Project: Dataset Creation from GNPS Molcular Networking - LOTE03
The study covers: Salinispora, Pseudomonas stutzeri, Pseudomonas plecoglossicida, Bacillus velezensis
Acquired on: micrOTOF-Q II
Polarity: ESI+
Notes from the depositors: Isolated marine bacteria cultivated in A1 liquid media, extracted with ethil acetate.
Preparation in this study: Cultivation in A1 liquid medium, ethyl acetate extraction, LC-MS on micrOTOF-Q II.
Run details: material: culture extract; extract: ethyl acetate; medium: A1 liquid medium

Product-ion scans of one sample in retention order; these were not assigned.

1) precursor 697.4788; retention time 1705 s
strong (>30%): 265.1711 285.2882 309.1916 329.3078 695.4179
medium (5-30%): 89.0538 117.0843 133.0890 287.1984 310.1902 327.7541 349.7875 353.2103 371.2293 377.2063 391.3298 397.2452 441.3523 485.4122 486.3001 567.4292 680.5178

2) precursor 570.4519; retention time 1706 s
strong (>30%): 291.2327 355.2123 371.2281 557.3996
medium (5-30%): 103.0469 107.0489 121.0630 133.0815 269.1760 297.1645 305.2390 315.1784 317.2444 327.2014 331.2628 335.2550 372.2314 431.2667 481.3458 553.4289
weak (<5%): 119.0495 337.2104

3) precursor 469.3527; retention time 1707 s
strong (>30%): 291.2278
medium (5-30%): 91.0524 103.0580 104.0570 105.0717 135.0759 261.2115 277.2524 287.2236 289.2197 305.2237 315.1640 321.2321 335.2546 370.2678 407.3018 412.3323 419.3288 452.3622 455.3688 467.2000 467.4001

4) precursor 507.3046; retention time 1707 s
strong (>30%): 507.3057
weak (<5%): 100.1153 263.0556 271.0983 273.2334 382.3452 389.3638 441.3703 442.3531 443.3943 445.3230 461.3717 463.3736 469.3171 470.3160 487.3116 488.3564 489.3577 504.3960 504.8322 505.3178 505.5395

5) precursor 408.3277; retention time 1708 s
strong (>30%): 293.2079
medium (5-30%): 95.0775 107.0771 109.1064 209.1440 227.2056 266.2018 275.1064 294.1936 295.2855 302.1069 314.1697 347.2068 369.2140 378.3251 389.2475 390.1727 390.2738 391.3195 392.3422 393.2972 406.3230

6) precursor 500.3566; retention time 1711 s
strong (>30%): 271.1514 291.2216 485.3335 500.3573
medium (5-30%): 87.0374 91.0442 95.0751 109.0964 121.0644 272.1490 315.1770 325.1862 335.2475 357.1973 359.2009 360.2039 397.2934 447.3471 453.3956 454.2790 459.2813 498.3846

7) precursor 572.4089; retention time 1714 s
strong (>30%): 121.0628 291.2328 335.2574 355.2106 481.3507 557.4023
medium (5-30%): 91.0473 105.0661 107.0507 119.0678 131.0686 133.0824 135.0798 269.1741 317.2459 331.2626 336.2621 337.2016 356.2154 482.3541 499.3634 558.4076

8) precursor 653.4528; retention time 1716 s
strong (>30%): 265.1861 285.2855 286.2762 327.1903 329.3128 330.3081 353.2148 397.3248 472.3455 593.3948 651.4033
medium (5-30%): 289.1733 309.1888 311.2471 349.2505 369.3450 397.2388 398.2480 430.2790 636.4061 641.4839 650.4291

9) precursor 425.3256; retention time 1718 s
strong (>30%): 291.2301 423.3047
medium (5-30%): 105.0667 292.2247
weak (<5%): 91.0450 93.0567 101.0557 107.0804 117.0740 119.0781 121.0687 135.0653 149.0270 261.2276 275.2355 293.2438 299.2333 301.1270 305.2855 349.2794 365.3406 423.1329

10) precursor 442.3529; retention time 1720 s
strong (>30%): 291.2309
medium (5-30%): 105.0672 121.0622 292.2349 299.1834 425.3246
weak (<5%): 91.0479 101.0540 103.0515 107.0552 117.0716 118.0731 119.0704 135.0822 161.0961 165.0925 261.2194 285.1660 293.2377 305.2481 349.2733 426.3284

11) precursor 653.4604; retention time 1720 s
strong (>30%): 285.2779 329.3124 371.2370 651.3909
medium (5-30%): 117.0870 265.1542 285.1537 294.6897 309.1911 327.1826 327.7502 330.3091 339.3127 353.2230 387.1573 397.2428 423.3218 439.3406 589.4742 634.4091 650.4936 651.5662

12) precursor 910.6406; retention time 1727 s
strong (>30%): 101.0715 261.2156 273.1927 292.2447 301.1446 368.1969 389.4173 410.2884 419.2857 421.9754 425.3590 451.4069 458.6981 465.0724 487.4018 489.3647 528.2672 533.3613 652.4948 719.5396 799.4199 909.1263

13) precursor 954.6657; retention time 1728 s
strong (>30%): 291.2439 292.2289 305.2409 938.6588 954.6598
medium (5-30%): 120.0396 121.0489 133.0837 295.1331 306.2518 318.2464 395.3755 396.3719 469.2696 477.4708 490.2693 514.4476 530.6622 538.2338 633.4785 746.4943 855.4346

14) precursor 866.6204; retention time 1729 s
strong (>30%): 121.0537 132.0733 147.0547 257.2823 274.2278 291.2249 298.2594 305.1587 307.3066 337.0996 359.2722 439.1947 489.3860 526.3231 591.5306 616.4801 633.4169 662.4331 730.3805 798.8417 851.5859 852.4982

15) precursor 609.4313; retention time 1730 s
strong (>30%): 117.0870 133.0829 265.1520 285.2807 309.2022 310.2038 327.2035 329.3056 333.1788 339.2823 353.2219 371.2327 391.3453 397.2345 472.2889 591.3568 607.3758
medium (5-30%): 291.1996 311.2577 354.2434 427.3665 441.2821

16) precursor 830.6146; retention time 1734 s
strong (>30%): 830.6232
medium (5-30%): 95.0865 121.0500 267.1091 275.1993 310.2275 332.2328 349.2629 350.2609 365.2348 377.2007 402.2965 403.2773 407.2819 481.3531 483.3321 549.4667 561.4560 600.4557 813.5704 814.6253 816.6095

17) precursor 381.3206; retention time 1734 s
strong (>30%): 105.0707
medium (5-30%): 91.0487 107.0888 109.0997 117.0642 119.0883 123.1029 255.2358 256.2188 273.3377 275.2804 285.2024 287.2700 295.2851 297.2549 299.1410 315.2868 315.3727 363.3142 365.1943 379.2828 379.4169

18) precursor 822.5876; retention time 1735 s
strong (>30%): 822.5909
medium (5-30%): 261.2182 291.2270 292.2316 305.2681 323.2305 347.2579 348.2713 423.3016 613.4393 614.4291 805.5646 806.5665 807.5240
weak (<5%): 91.0451 99.0393 349.2484 357.1406 386.7940 655.4022 660.4868 671.4413

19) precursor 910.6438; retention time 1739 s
strong (>30%): 119.0465 122.0686 272.1203 291.2459 292.2267 295.1104 309.1690 317.2157 318.2429 369.1347 389.2596 421.2375 423.2816 445.3627 507.3342 702.4585 703.4961 741.3429 885.2797 894.5989 895.6121 896.6014

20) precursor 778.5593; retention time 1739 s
strong (>30%): 778.5591
medium (5-30%): 291.2328 569.4033 570.4026 761.5487 762.5317
weak (<5%): 115.0706 261.2137 275.2292 295.6914 299.7294 317.2495 323.2138 329.2630 379.2859 409.1945 443.2585 511.3505 535.4694 627.4009 628.4288 763.5074

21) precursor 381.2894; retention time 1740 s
strong (>30%): 98.9782 379.2773
medium (5-30%): 95.0784 105.0404 107.0615 109.0947 113.0961 133.1132 145.0934 149.1212 261.1718 273.2474 290.2876 297.0938 311.1983 311.2939 323.2166 337.2526 345.3078 364.2876 365.2299 365.3491

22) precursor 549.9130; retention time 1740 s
strong (>30%): 117.0868 291.2151 349.2553 407.2998 547.3826 548.3589
medium (5-30%): 91.0498 109.0972 115.0725 119.0820 175.1341 306.2377 367.2691 425.3115 457.3481 483.3592 488.4096 489.4022 509.3658 523.4183 530.3954 546.3665

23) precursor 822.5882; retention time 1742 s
strong (>30%): 822.5919
medium (5-30%): 261.2166 291.2320 292.2254 333.2387 423.3099 613.4115 614.4151 671.4810 805.5675 806.5721 806.7826 807.5630
weak (<5%): 119.0902 262.2207 317.2404 343.7441 357.2102 425.3593 523.4599 615.4551 672.4792

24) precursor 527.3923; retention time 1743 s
strong (>30%): 291.2302 311.1852
medium (5-30%): 103.0497 105.0696 107.0511 121.0611 133.0858 135.0766 293.1693 305.2430 321.2318 327.2017 331.2664 387.2437 437.3217 509.4027 510.3967 513.3683
weak (<5%): 91.0482 283.1717 287.2352 312.1910

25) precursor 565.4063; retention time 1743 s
strong (>30%): 133.0807 296.3223 309.1889 329.3080 357.1338 397.2403 546.3900 547.3262 563.3878
medium (5-30%): 89.0528 282.0490 285.2716 327.1938 351.2049 353.2098 355.2271 371.2257 441.2693 459.2958 503.3162 547.4652 550.3962

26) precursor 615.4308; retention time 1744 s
strong (>30%): 273.2155 291.2309 331.2582 335.2635 355.2102 399.2333 525.3754 601.4560
medium (5-30%): 105.0677 107.0826 121.0732 135.0737 288.2243 292.2339 293.1817 381.2542 415.2497 416.2454 467.3513 571.4194 572.4260 613.4371

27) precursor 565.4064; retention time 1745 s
strong (>30%): 133.0852 285.2773 309.1810 329.3047 330.2981 353.2184 354.2078 397.2400 547.3176 563.3763
medium (5-30%): 89.0528 177.1105 265.1550 283.1754 286.2864 298.3425 327.2055 357.1318 415.2450 503.3138 548.3583 562.5566

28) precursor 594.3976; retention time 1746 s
strong (>30%): 594.4025
medium (5-30%): 507.2876
weak (<5%): 107.0906 292.2226 293.2316 294.2424 313.1969 330.2015 345.1873 359.1983 563.4574 574.4299 577.3735 591.4553 592.3370 592.4672

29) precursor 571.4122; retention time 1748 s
strong (>30%): 121.0607 291.2292 335.2587 355.2120 481.3530 557.3973
medium (5-30%): 105.0710 135.0779 269.1729 277.2074 292.2259 311.1916 331.2629 367.2606 371.2270 373.2182 375.2949 393.2916 411.2925 423.3224 431.2566 569.3592

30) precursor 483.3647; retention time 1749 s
strong (>30%): 107.0506 121.0621 291.2320 335.2552 343.2101 469.3509
medium (5-30%): 91.0471 103.0488 105.0670 119.0521 133.0822 135.0793 149.0917 267.1601 277.2102 283.1710 285.1683 287.2337 289.2104 325.1948 411.3020 465.3862

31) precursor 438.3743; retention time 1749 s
strong (>30%): 291.2233 421.3557
medium (5-30%): 101.0572 107.0456 133.0802 239.1376 271.2643 292.2489 299.1895 315.2776 377.3019 419.3271 422.3611 436.3726
weak (<5%): 97.0983 119.0667 121.1050 261.2146 297.1873 347.2823 399.1803 425.3263

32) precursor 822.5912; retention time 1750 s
strong (>30%): 822.5897
medium (5-30%): 291.2282 613.4298 614.4280 671.4695 672.4811 805.5708 806.5521 807.5626
weak (<5%): 105.0662 120.0378 261.2333 273.2146 292.2281 305.2509 317.2463 335.2447 375.2772 423.3040 487.2803 615.4212 632.4464

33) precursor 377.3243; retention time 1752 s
strong (>30%): 299.2266 335.1662 375.3253
medium (5-30%): 105.1013 107.0716 255.2295 276.1662 285.2001 286.2885 288.1888 291.1830 293.2288 300.2157 301.2236 308.9963 327.0941 328.1983 331.3262 334.2566 346.2625 359.2671 363.2947

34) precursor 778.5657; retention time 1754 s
strong (>30%): 778.5644
medium (5-30%): 291.2307 569.4001 570.4104 627.4514 761.5361 762.5430
weak (<5%): 121.0622 261.2254 279.1647 292.2318 299.1859 305.2421 306.2492 335.2546 423.2947 443.2693 444.2708 511.3674 571.4055 628.4459 763.5318

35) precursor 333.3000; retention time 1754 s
strong (>30%): 97.0906 105.0642 109.0996 252.1643 261.1684 272.1917 281.2007 289.2275 291.1632 295.2380 301.1752 314.2204 316.2165 317.2967 331.1677
medium (5-30%): 130.0845 158.1043 255.0450 313.8224 317.9936 329.8474

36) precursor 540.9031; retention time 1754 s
strong (>30%): 305.2469 311.1848 527.3907
medium (5-30%): 91.0482 105.0634 119.0739 121.0630 133.0826 261.2205 271.1584 285.1722 287.2352 291.2316 293.1743 301.2512 325.2023 335.2594 345.2810 349.2785 387.2369 411.3151 451.3453

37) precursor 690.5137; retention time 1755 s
strong (>30%): 690.5056
medium (5-30%): 269.1765 291.2263 305.2458 313.1862 335.2578 337.2071 355.2101 399.2373 481.3604 482.3565 537.3795 539.4039 552.5057 557.3813 671.4744 672.4889 673.4939 674.4802 676.4021 688.4940
weak (<5%): 540.4028

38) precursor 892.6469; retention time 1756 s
strong (>30%): 139.1187 373.3349 383.1870 387.2254 396.2232 425.2149 428.0474 429.3193 437.4121 440.3019 466.1288 476.3411 478.3153 518.9617 523.3427 529.3474 595.3412 686.5035 726.5408 752.5583 877.5914 878.6347

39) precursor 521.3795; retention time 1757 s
strong (>30%): 133.0846 285.2804 309.1988 329.2965 353.2284 397.2437 459.2819 503.3368 519.3569
medium (5-30%): 265.1739 286.2927 297.2337 300.1692 354.2107 371.2343 389.3032 395.2314 415.2439 450.3298 475.4139 507.3319 518.3640

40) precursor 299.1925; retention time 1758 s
strong (>30%): 95.0823 96.0817 133.0778 284.1689 296.9179
medium (5-30%): 297.0274

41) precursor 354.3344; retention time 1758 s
strong (>30%): 261.2361 291.2906 309.3075 319.3021 337.2928
medium (5-30%): 83.0698 95.0821 97.0810 99.0844 106.0714 107.0774 109.1183 111.1246 121.0948 143.1005 272.0801 301.2992 318.2724 335.2699 336.3407 340.2659 352.3059

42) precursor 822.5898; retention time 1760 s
strong (>30%): 822.5905
medium (5-30%): 121.0612 291.2305 292.2270 613.4303 614.4277 671.4684 805.5591 806.5643
weak (<5%): 119.0655 261.2176 273.2214 299.1872 317.2469 323.1854 335.2598 336.2642 487.2879 488.3008 615.4374 672.4659 807.5599

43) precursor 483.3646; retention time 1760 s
strong (>30%): 105.0673 291.2301 335.2550 343.2117
medium (5-30%): 91.0502 103.0547 107.0528 119.0745 121.0630 135.0806 149.0936 267.1526 277.2042 283.1817 285.1684 411.3175 429.3418 430.3301 447.3423 448.3510 469.3626 481.3364

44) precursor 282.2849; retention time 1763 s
strong (>30%): 100.0726 107.0787 109.1118 111.1130 114.0924 123.1163 265.2519
medium (5-30%): 91.0406 94.0517 95.0781 96.1081 97.1092 105.0798 108.1059 121.1022 125.0967 135.1146 136.1189 264.1263 264.2651 265.1339 266.2533

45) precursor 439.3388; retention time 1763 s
strong (>30%): 291.2335 299.1809
medium (5-30%): 91.0512 93.0647 103.0507 105.0677 107.0507 121.0599 135.0753 305.2484 357.1385 437.3361
weak (<5%): 109.0989 117.0665 133.0921 165.0878 287.2322 289.2259 306.2833 319.3065 349.2823 423.2924

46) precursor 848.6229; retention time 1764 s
strong (>30%): 309.2078 832.6118 833.6157 848.6283
medium (5-30%): 277.0932 295.3677 303.6841 325.2946 327.2596 377.3486 439.3285 467.4150 482.3170 485.2800 537.3029 635.3993 636.3981 655.4697 690.4841 714.5078 831.6392 834.5510

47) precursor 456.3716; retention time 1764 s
strong (>30%): 305.2464
medium (5-30%): 299.1864 306.2484 439.3404
weak (<5%): 91.0457 101.0558 103.0488 105.0717 117.0643 121.0610 135.0795 261.2215 271.1496 275.2274 300.1904 301.2465 307.2505 315.1770 363.2908 440.3478 441.3351 454.4291

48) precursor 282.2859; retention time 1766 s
strong (>30%): 100.0699 282.2817
medium (5-30%): 91.0484 94.0781 97.0970 99.0751 102.0850 108.0777 109.0975 111.0984 112.1043 114.0844 123.1055 149.1260 264.2696 265.2547
weak (<5%): 101.0711 124.1110 125.1253 266.2557 267.2494 280.1836

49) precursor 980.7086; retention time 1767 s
strong (>30%): 980.7126
medium (5-30%): 117.0931 281.2049 291.1688 292.2221 300.0857 324.7874 329.2574 354.2534 380.2016 502.4007 524.6314 525.3191 536.3503 563.3618 963.6602 964.6830 965.7007
weak (<5%): 133.0793 282.2796 331.0515 373.1093

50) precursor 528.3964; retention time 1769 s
strong (>30%): 291.2327
medium (5-30%): 91.0469 105.0616 107.0561 121.0654 135.0747 287.2299 292.2409 293.1947 311.1809 321.2423 327.1915 335.2570 350.2782 437.3221 438.3461 483.3626 485.3574 509.4054 513.3777 525.4059 526.5161

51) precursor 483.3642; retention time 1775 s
strong (>30%): 291.2269 335.2498 480.5579 481.5486
medium (5-30%): 91.0473 103.0463 105.0682 107.0606 121.0638 261.2163 277.2148 283.1729 305.2548 343.2080 385.3473 411.3418 429.3313 430.3468 447.3276 449.3208 469.3517 481.3200

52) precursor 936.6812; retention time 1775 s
strong (>30%): 147.1012 266.1613 283.2981 294.1492 329.2529 330.3299 340.3141 349.0928 369.3692 461.2767 523.4832 526.2255 549.4042 581.5803 584.4624 607.4637 628.5077 683.4943 803.5939 920.6655 921.6481 923.4507

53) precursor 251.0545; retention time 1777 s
strong (>30%): 93.0681 95.0426 101.0550 107.0888 110.0648 126.0385 152.0583
medium (5-30%): 153.0681

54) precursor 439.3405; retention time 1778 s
strong (>30%): 291.2302 299.1791 305.2430 437.3569
medium (5-30%): 91.0511 105.0612 106.0717 119.0435 121.0662 122.1068 135.0751 252.0687 267.1394 286.1834 287.2128 306.2407 354.3278 379.3136 380.2836 381.2596 402.3603 425.3361

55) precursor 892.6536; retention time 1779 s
strong (>30%): 291.2330 539.3657 876.6164 877.6176 878.6418
medium (5-30%): 111.1164 117.0840 189.1035 354.3421 360.1933 375.1898 375.7971 423.2953 467.4268 495.3887 505.3401 569.3839 622.6210 634.4054 823.4654 849.6047 876.7919

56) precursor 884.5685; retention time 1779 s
strong (>30%): 101.0539 109.0502 109.1109 255.1491 349.1439 369.2048 382.2453 429.2727 449.2488 453.3365 478.3347 483.4041 495.3654 496.3541 496.4851 497.3798 552.4671 590.3666 604.4871 664.7570 666.7652 871.5534

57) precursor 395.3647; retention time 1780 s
strong (>30%): 395.3669
medium (5-30%): 95.0800 105.0658 107.0831 109.0981
weak (<5%): 91.0493 92.0489 103.0501 116.0539 117.0654 118.0656 119.0842 131.0812 133.0931 157.0953 287.2678 289.2884 297.2478 299.2630 301.3033 329.3101 379.3240

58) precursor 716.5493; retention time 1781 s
strong (>30%): 503.3055 716.5494
medium (5-30%): 329.2697 504.3040 699.5221 700.5096
weak (<5%): 133.0845 291.2206 309.1870 325.2771 327.1890 371.2457 397.2517 415.2551 459.2760 485.2804 505.3148 569.4089 701.5370 703.4774 713.4578 714.4653

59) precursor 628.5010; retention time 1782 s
strong (>30%): 355.2102 415.2542 481.3517 615.4485
medium (5-30%): 101.0517 121.0641 133.0817 135.0811 291.2303 309.2344 333.2775 335.2569 339.2899 399.2376 411.3631 413.2495 416.2599 489.3080 539.3896 573.4766 591.4861 628.4985

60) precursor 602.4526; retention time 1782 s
strong (>30%): 305.2465 311.1847 451.3421 585.4304 602.4507
medium (5-30%): 99.0368 261.2153 291.2263 293.1745 306.2521 307.2572 312.1820 325.1885 335.2564 345.2809 346.2825 452.3451 495.4042 509.3683 527.3920 586.4299 600.4291

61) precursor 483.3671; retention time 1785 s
strong (>30%): 291.2292 480.5471 481.5505
medium (5-30%): 91.0441 105.0853 107.1084 261.2117 269.2547 283.1809 292.2356 305.2498 335.2649 481.3061
weak (<5%): 103.0463 133.0682 149.0963 262.1875 270.2894 271.1499 285.1104 331.2995 385.3133

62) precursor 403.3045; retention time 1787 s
strong (>30%): 115.0687 120.0601 123.0280 274.1541 277.2111 295.2125 296.2258 367.2733 387.3321 401.3472
medium (5-30%): 95.0800 98.0954 102.0720 113.0815 272.2359 279.2606 281.2354 287.2944 303.2676 359.2750 365.3207 384.1297

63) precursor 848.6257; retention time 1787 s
strong (>30%): 832.5951 848.6341
medium (5-30%): 112.1143 117.0908 133.0829 175.1433 299.2631 309.1817 323.7243 329.2945 367.2604 376.3263 417.2769 425.2812 459.3829 461.3695 481.3645 611.4510 615.4057 751.4776 831.5950 833.5984
